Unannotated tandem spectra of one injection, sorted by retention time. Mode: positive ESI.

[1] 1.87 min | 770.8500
90.9766 (7) 158.9640 (23) 226.9513 (100) 294.9387 (3) 362.9255 (17) 430.9142 (4)

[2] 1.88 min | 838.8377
90.9766 (7) 158.9640 (22) 226.9513 (100) 294.9388 (5) 362.9256 (30) 430.9138 (12)

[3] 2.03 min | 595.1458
120.0033 (4) 255.9782 (4) 267.0445 (6) 429.0993 (10) 527.1584 (100) 528.1628 (13)

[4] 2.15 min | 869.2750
85.0283 (8) 105.8639 (2) 132.0658 (3) 145.0495 (4) 201.1240 (2) 203.1029 (12) 305.2858 (3) 365.1060 (3) 407.1035 (3) 423.0828 (3) 426.0975 (2) 447.0499 (4) 527.1581 (100) 528.1609 (11)

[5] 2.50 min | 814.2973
85.0284 (7) 97.0283 (3) 120.0808 (2) 127.0390 (3) 145.0495 (4) 148.0603 (8) 166.0863 (10) 178.0864 (2) 244.0967 (10) 264.1229 (3) 274.1071 (4) 292.1178 (19) 310.1282 (100) 311.1317 (7) 454.1706 (4) 472.1817 (19)

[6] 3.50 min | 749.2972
116.0706 (23) 120.0809 (2) 162.0913 (29) 263.1390 (32) 305.1495 (100) 306.1532 (6) 341.1492 (39) 342.1526 (4) 371.1603 (5) 389.1705 (25) 407.1814 (4)

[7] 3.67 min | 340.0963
89.9698 (4) 113.8675 (4) 136.0620 (4) 194.9333 (4) 227.0638 (6) 277.0274 (6) 292.3521 (4) 298.0842 (4) 299.0471 (4) 299.0703 (20) 299.0927 (7) 299.1095 (30) 317.0805 (100) 322.2485 (5) 333.3724 (4) 335.0905 (66) 336.0946 (5) 340.0983 (4)

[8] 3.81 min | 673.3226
54.9127 (2) 70.0652 (2) 89.9695 (2) 219.7590 (2) 281.0807 (22) 299.0911 (100) 300.0956 (2) 317.1015 (39) 477.2036 (9)

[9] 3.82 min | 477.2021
84.9598 (3) 271.0966 (3) 281.0808 (19) 299.0915 (100) 300.0946 (6) 317.1019 (41) 318.1057 (2) 322.1073 (2) 453.1806 (3) 454.1827 (2)

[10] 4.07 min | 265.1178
136.0757 (4) 137.0790 (5) 178.0862 (9) 181.0760 (3) 223.1077 (86) 224.1111 (4) 236.1478 (3) 247.1077 (12) 265.1161 (100)

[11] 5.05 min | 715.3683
295.0962 (19) 313.1069 (100) 314.1102 (7) 331.1172 (45) 505.2336 (7)

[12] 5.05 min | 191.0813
70.0652 (22) 149.0233 (88) 150.0267 (18) 191.0814 (100)

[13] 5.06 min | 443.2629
89.9673 (4) 113.8659 (5) 144.1017 (3) 201.1230 (32) 232.9278 (3) 233.1260 (100) 243.1338 (70) 250.1028 (25) 251.1064 (4) 251.1367 (6) 283.1283 (6) 335.1262 (3) 353.7700 (3) 379.1171 (21) 380.1205 (3) 397.1292 (5) 403.0966 (4) 438.8301 (3)

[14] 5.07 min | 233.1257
50.9696 (3) 51.9427 (3) 60.9788 (3) 70.0651 (6) 72.8767 (6) 89.9705 (4) 120.0809 (6) 137.9582 (4) 188.1432 (5) 193.0973 (9) 199.1170 (4) 199.2032 (4) 205.1088 (4) 233.1279 (100)

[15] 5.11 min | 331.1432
72.8761 (2) 84.9598 (3) 100.9477 (2) 153.8296 (2) 206.8018 (3) 248.9909 (2) 267.1013 (21) 277.8254 (2) 285.1118 (75) 286.1154 (2) 295.0956 (24) 303.1221 (36) 312.1131 (4) 313.1064 (100) 313.1339 (3) 314.1105 (5) 324.2195 (3)

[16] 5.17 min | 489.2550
256.8946 (4) 279.1196 (6) 297.1293 (100) 298.1316 (11) 315.1397 (60) 316.1422 (8) 320.1461 (2) 479.2726 (9) 489.2561 (21)

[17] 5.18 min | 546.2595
295.0962 (23) 313.1067 (100) 314.1101 (6) 331.1169 (36) 332.1205 (2) 336.1224 (2) 505.2331 (2)

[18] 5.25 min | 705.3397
285.0685 (5) 285.1131 (3) 303.0782 (32) 321.0883 (100) 322.0916 (4) 339.0984 (11) 459.2285 (8) 477.2384 (42) 478.2426 (3) 495.2055 (17) 495.2500 (10) 513.2149 (53) 514.2191 (7)

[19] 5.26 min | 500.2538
83.0327 (4) 89.9696 (5) 199.8579 (4) 215.8650 (3) 285.1122 (47) 301.1368 (4) 303.1224 (27) 349.9366 (4) 351.1682 (4) 390.3976 (4) 455.4716 (5) 459.2271 (28) 477.2386 (100) 478.2437 (6) 487.5226 (4) 495.2500 (28)

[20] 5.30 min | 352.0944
227.0113 (2) 267.0787 (32) 270.9796 (2) 283.0736 (12) 285.0893 (45) 286.0928 (2) 301.0838 (12) 311.0685 (71) 312.0713 (6) 329.0787 (100) 330.0819 (5) 336.9568 (4) 352.0959 (5)

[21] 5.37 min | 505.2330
295.0958 (19) 299.0612 (4) 303.1223 (3) 313.1067 (100) 331.1170 (46)

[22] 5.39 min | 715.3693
89.9703 (3) 113.8701 (4) 137.9386 (3) 207.2000 (3) 295.0956 (19) 313.1068 (100) 314.1107 (6) 331.1169 (43) 336.1238 (6) 345.9108 (3) 356.9993 (3) 397.8505 (3) 475.7287 (4) 505.2351 (4) 536.0568 (3) 620.6221 (3) 647.5289 (3) 683.3600 (3)

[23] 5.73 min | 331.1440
89.9674 (2) 249.0916 (11) 267.1012 (32) 285.1120 (100) 286.1155 (3) 292.1078 (2) 295.0963 (13) 303.1225 (67) 304.1270 (3) 308.1283 (3) 313.1068 (58)

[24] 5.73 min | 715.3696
295.0964 (19) 313.1068 (100) 314.1103 (5) 331.1172 (42) 336.1221 (4) 505.2336 (7)

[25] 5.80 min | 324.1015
86.0964 (3) 183.1129 (28) 187.0490 (2) 211.1444 (3) 279.1704 (3) 283.0744 (28) 284.0770 (2) 284.1011 (2) 296.1967 (16) 301.0855 (100) 302.0886 (7) 306.1814 (3) 319.0965 (34) 324.1003 (8)

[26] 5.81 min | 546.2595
295.0962 (22) 313.1067 (100) 314.1101 (7) 331.1170 (36) 332.1204 (2) 336.1223 (3)

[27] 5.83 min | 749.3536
59.0439 (3) 72.8758 (5) 89.9712 (4) 155.1909 (3) 164.9807 (4) 199.2429 (3) 245.1284 (26) 301.0860 (4) 329.0800 (100) 347.0908 (41) 355.2513 (3) 455.4784 (4) 486.0358 (4) 535.7372 (4) 554.3251 (4) 678.0233 (4) 685.6609 (4) 700.7948 (5)

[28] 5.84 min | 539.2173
283.0751 (6) 301.0858 (26) 319.0959 (9) 329.0802 (100) 330.0832 (7) 347.0907 (34) 348.0934 (3)

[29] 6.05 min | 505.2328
89.0594 (6) 89.9692 (2) 102.9701 (3) 117.0910 (3) 149.0444 (5) 285.1118 (3) 295.0960 (22) 299.0615 (4) 303.1218 (2) 313.1068 (100) 314.1097 (4) 331.1168 (39) 332.1216 (3) 475.4350 (4)

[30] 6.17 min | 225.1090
151.0752 (8) 163.0725 (100) 164.0694 (2) 164.0760 (5) 165.0882 (9) 185.1283 (2) 195.0990 (5)

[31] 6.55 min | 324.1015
130.0651 (4) 261.1075 (2) 283.0748 (19) 284.1389 (4) 293.1328 (8) 301.0856 (100) 302.0891 (7) 319.0960 (44)

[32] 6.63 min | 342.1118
128.0707 (2) 283.0751 (17) 301.0601 (3) 301.0858 (100) 301.1409 (22) 302.0553 (3) 302.0891 (8) 318.0607 (2) 319.0961 (38) 320.0994 (3)

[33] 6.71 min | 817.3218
89.9696 (4) 113.8696 (5) 245.1285 (13) 283.0755 (4) 301.0863 (24) 319.0968 (4) 329.0804 (100) 330.0846 (5) 347.0902 (35) 445.2577 (4) 455.4692 (6) 458.4066 (4) 527.1964 (6) 541.8898 (4) 645.9512 (5) 738.7277 (4) 759.3415 (5) 809.7432 (9)

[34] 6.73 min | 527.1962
283.0750 (16) 301.0858 (100) 302.0892 (6) 319.0962 (41) 320.0990 (3) 324.1018 (2) 527.1962 (13)

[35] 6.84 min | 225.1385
163.0726 (10) 165.0912 (5) 166.0944 (2) 182.0839 (1) 185.1284 (1) 225.1385 (100)

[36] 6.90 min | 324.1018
283.0751 (21) 293.1327 (14) 301.0855 (100) 302.0894 (9) 319.0961 (48) 320.1003 (3) 324.1026 (3)

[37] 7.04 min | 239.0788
94.0287 (1) 160.0845 (1) 163.0726 (20) 177.0883 (3) 180.0404 (1) 197.1285 (11) 198.1319 (2) 198.1849 (1) 216.0549 (1) 221.0856 (1) 239.0796 (100)

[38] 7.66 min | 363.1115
299.0918 (3) 322.0858 (24) 340.0964 (100) 341.0997 (11) 358.1068 (31)

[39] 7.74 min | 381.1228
317.0583 (4) 322.0858 (26) 340.0962 (100) 341.0981 (10) 357.0715 (3) 358.1067 (33) 359.1103 (3) 363.1129 (2)

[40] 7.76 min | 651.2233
89.0597 (7) 133.0860 (2) 322.0855 (20) 340.0964 (77) 341.1001 (7) 358.1068 (26) 359.1104 (3) 368.0913 (100) 369.0950 (6) 386.1020 (26)

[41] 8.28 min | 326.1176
130.0651 (21) 233.0364 (5) 243.0869 (8) 261.0549 (7) 264.0893 (13) 265.1094 (3) 273.0945 (20) 274.0978 (3) 285.0912 (16) 286.1249 (2) 286.1549 (2) 293.1329 (8) 303.1015 (100) 304.1046 (11) 321.1118 (54) 322.1147 (2) 326.1167 (4)

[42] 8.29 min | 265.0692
59.0493 (3) 72.0807 (3) 84.0808 (2) 120.0808 (18) 149.0233 (37) 207.0652 (25) 219.1492 (16) 223.0635 (3) 225.0430 (11) 225.0769 (12) 227.0215 (4) 243.0877 (11) 244.0906 (2) 246.0947 (100) 247.0981 (38) 247.1440 (64) 248.0909 (3) 265.0703 (83)

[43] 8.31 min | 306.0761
243.0876 (5) 244.0912 (1) 264.0895 (4) 265.0695 (34) 265.1095 (1) 266.0738 (2) 266.1174 (5) 273.0943 (9) 274.0969 (1) 303.1014 (2) 306.0758 (100)

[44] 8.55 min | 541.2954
151.0728 (2) 165.0885 (12) 177.0883 (73) 195.0990 (21) 207.0989 (91) 208.1027 (4) 227.1247 (7) 239.1245 (7) 253.1405 (6) 269.1355 (18) 283.1512 (100) 284.1541 (6) 301.1617 (4)

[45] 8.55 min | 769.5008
72.8760 (5) 89.9702 (4) 113.8716 (4) 142.9936 (5) 165.7961 (4) 172.9603 (4) 197.9960 (5) 344.3062 (5) 455.4908 (5) 522.8076 (5) 551.3741 (7) 584.3231 (5) 594.8807 (5) 595.6221 (5) 692.8021 (5) 739.2491 (5) 751.4893 (28) 769.5009 (100)

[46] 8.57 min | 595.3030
249.1071 (31) 337.1589 (100) 338.1623 (7) 369.1853 (62) 370.1880 (4) 595.3030 (8)

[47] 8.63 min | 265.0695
111.8835 (9) 113.8675 (8) 138.1572 (12) 149.0233 (40) 151.0602 (9) 192.9615 (10) 207.0316 (8) 207.0652 (36) 223.1441 (13) 225.0429 (55) 225.0774 (35) 227.0223 (13) 246.0949 (100) 247.0867 (9) 247.0979 (49) 247.1440 (50) 249.1478 (15) 265.0696 (52)

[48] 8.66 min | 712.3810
72.8757 (6) 89.0597 (6) 192.8931 (8) 201.1234 (7) 228.2191 (6) 280.1339 (5) 319.2346 (29) 339.9702 (7) 355.1414 (8) 377.2792 (24) 393.2738 (7) 395.2900 (7) 454.1515 (7) 476.3515 (6) 512.2661 (32) 594.2700 (13) 611.2986 (7) 712.3817 (100)

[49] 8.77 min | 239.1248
163.0726 (100) 164.0761 (3) 177.0883 (10) 197.1284 (11) 198.1319 (3) 209.1145 (5) 239.1264 (6)

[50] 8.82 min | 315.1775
163.0726 (100) 164.0760 (3) 171.1127 (8) 175.0866 (5) 177.0882 (19) 183.1127 (5) 207.0988 (8) 209.1144 (11) 239.1249 (27) 243.1490 (4) 253.1409 (5) 270.1598 (5) 285.1251 (2) 286.1325 (3) 288.1703 (5) 298.1548 (40)

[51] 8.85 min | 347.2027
84.0808 (11) 163.0726 (100) 177.0881 (11) 207.0989 (11) 209.1144 (13) 239.1250 (65) 242.2115 (44) 283.1331 (4) 301.1446 (15) 301.1596 (2) 306.1212 (12) 315.1767 (7) 318.1601 (9) 319.1544 (9) 328.3026 (3)

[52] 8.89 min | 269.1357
86.0964 (20) 154.1590 (3) 163.0726 (9) 177.0883 (11) 182.1540 (9) 183.1573 (2) 199.1805 (10) 200.1840 (2) 227.1753 (100) 228.1789 (30) 228.2319 (2)

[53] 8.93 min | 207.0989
84.9597 (17) 102.9702 (9) 120.9808 (4) 125.9862 (22) 143.9968 (10) 165.0658 (4) 177.0883 (100) 178.0917 (4) 207.1012 (4)

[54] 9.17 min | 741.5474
84.0808 (6) 185.1285 (14) 201.1234 (22) 303.2390 (18) 319.2336 (26) 324.2893 (5) 385.2442 (12) 423.3221 (100) 424.3255 (12) 439.3168 (6) 441.2038 (9) 442.2079 (5) 454.1515 (6) 540.2969 (18) 541.2999 (17) 622.3015 (8) 623.3052 (12) 741.5473 (14)

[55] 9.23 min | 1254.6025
568.3273 (6) 650.3325 (7) 668.3450 (3) 768.4435 (27) 769.4463 (5) 780.4437 (29) 781.4467 (4) 792.4434 (10) 810.4539 (12) 834.4537 (6) 846.4543 (18) 847.4568 (4) 858.4542 (40) 859.4570 (8) 876.4645 (100) 877.4674 (20) 894.4750 (19) 895.4762 (4)

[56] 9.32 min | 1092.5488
568.3274 (6) 650.3333 (12) 668.3434 (4) 768.4439 (36) 769.4453 (5) 780.4442 (42) 781.4487 (6) 792.4442 (13) 810.4556 (16) 811.4599 (3) 834.4568 (6) 846.4551 (18) 847.4573 (5) 858.4547 (45) 859.4573 (9) 876.4651 (100) 877.4678 (18) 894.4755 (16)

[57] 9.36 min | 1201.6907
84.0808 (6) 197.1284 (5) 201.1234 (39) 227.1390 (16) 381.3114 (5) 397.2454 (13) 397.3062 (44) 401.2397 (32) 409.2448 (14) 427.2557 (46) 597.4221 (28) 715.5322 (17) 793.5430 (37) 794.5466 (8) 805.5432 (9) 823.5537 (100) 824.5566 (19) 1183.6785 (5)

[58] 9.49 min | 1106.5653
582.3451 (9) 664.3490 (13) 682.3598 (3) 765.4319 (4) 782.4594 (39) 783.4634 (6) 794.4593 (43) 795.4617 (4) 806.4603 (13) 824.4700 (15) 848.4725 (8) 860.4708 (17) 861.4713 (4) 872.4700 (50) 873.4716 (10) 890.4808 (100) 891.4850 (18) 908.4904 (15)

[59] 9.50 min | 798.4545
84.0807 (3) 89.0597 (3) 133.0860 (3) 201.1235 (9) 319.2352 (3) 401.2406 (3) 407.3273 (7) 408.3323 (3) 437.3358 (2) 454.1516 (3) 471.1780 (100) 472.1810 (11) 598.3356 (6) 652.0823 (2) 680.3385 (2) 779.4858 (3) 780.4395 (8) 798.4532 (35)

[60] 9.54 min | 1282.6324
596.3591 (6) 678.3644 (8) 696.3742 (3) 796.4753 (26) 797.4791 (4) 808.4753 (27) 809.4767 (4) 820.4752 (10) 838.4859 (13) 862.4857 (5) 874.4858 (18) 875.4875 (2) 886.4859 (40) 887.4888 (7) 904.4961 (100) 905.4994 (18) 922.5068 (19) 923.5103 (3)

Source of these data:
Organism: Micromonospora chokoriensis
MS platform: Q Exactive
Sample: method: Q Exactive; medium: A1 agar; extract: Bligh and Dyer extraction, lower layer, methanol reconstituted
Study: Micromonospora DesFerrioxamines
